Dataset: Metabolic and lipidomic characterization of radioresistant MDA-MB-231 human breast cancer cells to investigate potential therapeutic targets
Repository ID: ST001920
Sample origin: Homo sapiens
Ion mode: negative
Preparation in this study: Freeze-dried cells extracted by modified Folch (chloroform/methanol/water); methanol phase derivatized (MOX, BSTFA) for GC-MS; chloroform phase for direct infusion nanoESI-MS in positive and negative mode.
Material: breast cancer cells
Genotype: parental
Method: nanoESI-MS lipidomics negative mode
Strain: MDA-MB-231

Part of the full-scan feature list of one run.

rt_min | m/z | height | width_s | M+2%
1.34 | 586.8 | 6.4e3 | 1 | -
1.34 | 562.0 | 7.8e3 | 12 | -
1.34 | 807.8 | 6.9e3 | 14 | -
1.34 | 536.7 | 1.0e4 | 1 | -
1.34 | 568.2 | 6.2e3 | 2 | -
1.34 | 610.1 | 5.9e3 | 10 | -
1.34 | 583.1 | 5.5e3 | 4 | -
1.35 | 537.1 | 1.2e4 | 5 | -
1.35 | 747.6 | 6.2e3 | 2 | -
1.35 | 585.6 | 5.7e3 | 1 | -
1.35 | 563.1 | 1.6e4 | 6 | -
1.35 | 788.3 | 9.9e3 | 6 | -
1.35 | 887.6 | 6.9e3 | 3 | -
1.35 | 886.6 | 6.6e3 | 3 | -
1.35 | 835.6 | 6.0e3 | 11 | -
1.36 | 564.5 | 9.8e3 | 1 | -
1.36 | 835.6 | 7.1e3 | 3 | -
1.36 | 534.6 | 5.8e3 | 2 | -
1.36 | 885.6 | 1.0e4 | 3 | -
1.36 | 535.4 | 7.7e3 | 1 | -
1.36 | 789.3 | 6.8e3 | 10 | -
1.36 | 536.6 | 7.0e3 | 1 | -
1.36 | 747.6 | 6.9e3 | 3 | -
1.36 | 789.4 | 5.7e3 | 5 | -
1.36 | 785.4 | 7.6e3 | 3 | -
1.37 | 788.0 | 8.5e3 | 1 | -
1.37 | 564.1 | 1.1e4 | 8 | -
1.37 | 595.8 | 5.9e3 | 2 | -
1.37 | 885.6 | 1.0e4 | 2 | -
1.37 | 535.1 | 9.4e3 | 6 | -
1.37 | 566.1 | 7.4e3 | 3 | -
1.37 | 596.2 | 6.4e3 | 7 | -
1.37 | 563.6 | 1.1e4 | 2 | -
1.37 | 509.2 | 5.8e3 | 3 | -
1.37 | 586.6 | 6.1e3 | 2 | -
1.38 | 760.3 | 8.1e3 | 12 | -
1.38 | 584.9 | 1.1e4 | 2 | -
1.38 | 563.1 | 1.5e4 | 3 | -
1.38 | 594.2 | 1.3e4 | 3 | -
1.38 | 608.2 | 6.0e3 | 7 | -
1.39 | 568.2 | 6.4e3 | 4 | -
1.39 | 807.6 | 5.9e3 | 1 | -
1.39 | 610.5 | 6.6e3 | 2 | -
1.39 | 536.3 | 7.2e3 | 6 | -
1.39 | 760.4 | 8.0e3 | 8 | -
1.39 | 587.1 | 7.8e3 | 6 | -
1.39 | 593.5 | 7.3e3 | 2 | -
1.39 | 561.1 | 7.0e3 | 9 | -
1.40 | 788.5 | 1.1e4 | 3 | -
1.40 | 887.6 | 6.7e3 | 3 | -
1.40 | 758.2 | 5.7e3 | 13 | -
1.40 | 583.9 | 5.5e3 | 4 | -
1.40 | 786.3 | 1.1e4 | 9 | -
1.40 | 790.5 | 5.5e3 | 5 | -
1.41 | 785.9 | 1.1e4 | 7 | -
1.41 | 586.9 | 7.7e3 | 7 | -
1.41 | 586.6 | 6.8e3 | 7 | -
1.41 | 564.4 | 9.4e3 | 2 | -
1.41 | 747.6 | 6.5e3 | 3 | -
1.42 | 564.1 | 1.2e4 | 7 | -
1.42 | 616.0 | 7.0e3 | 4 | -
1.42 | 616.0 | 6.4e3 | 6 | -
1.42 | 760.9 | 6.3e3 | 2 | -
1.42 | 566.7 | 5.8e3 | 3 | -
1.42 | 565.4 | 9.2e3 | 1 | -
1.42 | 718.7 | 6.1e3 | 4 | -
1.42 | 583.2 | 5.8e3 | 10 | -
1.42 | 559.2 | 5.6e3 | 8 | -
1.42 | 789.4 | 5.6e3 | 8 | -
1.42 | 562.3 | 7.6e3 | 3 | -
1.42 | 566.1 | 8.1e3 | 6 | -
1.42 | 559.0 | 6.5e3 | 12 | -
1.42 | 534.6 | 6.2e3 | 5 | -
1.42 | 563.1 | 1.6e4 | 4 | -
1.42 | 585.2 | 1.0e4 | 2 | -
1.42 | 611.1 | 6.4e3 | 6 | -
1.42 | 568.2 | 6.3e3 | 6 | -
1.43 | 536.9 | 1.0e4 | 2 | -
1.43 | 610.7 | 6.2e3 | 16 | -
1.43 | 578.2 | 6.2e3 | 4 | -
1.43 | 885.2 | 5.9e3 | 1 | -
1.43 | 788.1 | 9.4e3 | 4 | -
1.43 | 595.3 | 5.7e3 | 4 | -
1.43 | 887.6 | 6.6e3 | 3 | -
1.43 | 610.2 | 6.6e3 | 2 | -
1.43 | 818.5 | 5.6e3 | 6 | -
1.43 | 509.1 | 6.1e3 | 2 | -
1.43 | 787.8 | 6.0e3 | 5 | -
1.44 | 885.6 | 9.9e3 | 4 | -
1.44 | 561.1 | 7.2e3 | 4 | -
1.44 | 565.3 | 9.2e3 | 4 | -
1.44 | 561.4 | 7.1e3 | 9 | -
1.45 | 785.3 | 5.9e3 | 2 | -
1.45 | 594.2 | 1.1e4 | 5 | -
1.45 | 718.5 | 5.6e3 | 4 | -
1.45 | 585.1 | 1.3e4 | 12 | -
1.45 | 537.1 | 1.3e4 | 8 | -
1.45 | 584.5 | 1.1e4 | 3 | -
1.45 | 609.1 | 6.6e3 | 19 | -
1.45 | 608.5 | 5.9e3 | 16 | -
1.45 | 565.1 | 1.2e4 | 7 | -
1.45 | 760.6 | 9.0e3 | 7 | 25
1.45 | 564.7 | 8.7e3 | 4 | -
1.45 | 596.3 | 6.7e3 | 3 | -
1.45 | 807.8 | 6.5e3 | 3 | -
1.45 | 887.7 | 6.0e3 | 5 | -
1.45 | 747.6 | 5.9e3 | 3 | -
1.45 | 562.7 | 1.3e4 | 3 | -
1.45 | 594.4 | 1.0e4 | 4 | -
1.45 | 788.6 | 9.0e3 | 3 | -
1.45 | 790.6 | 5.9e3 | 3 | -
1.46 | 585.3 | 9.5e3 | 3 | -
1.46 | 566.2 | 7.4e3 | 3 | -
1.46 | 578.2 | 5.6e3 | 3 | -
1.46 | 786.5 | 1.1e4 | 9 | -
1.46 | 785.4 | 7.1e3 | 2 | -
1.46 | 610.9 | 6.6e3 | 13 | -
1.46 | 761.5 | 6.3e3 | 4 | -
1.46 | 885.6 | 9.4e3 | 2 | -
1.46 | 586.1 | 6.8e3 | 8 | -
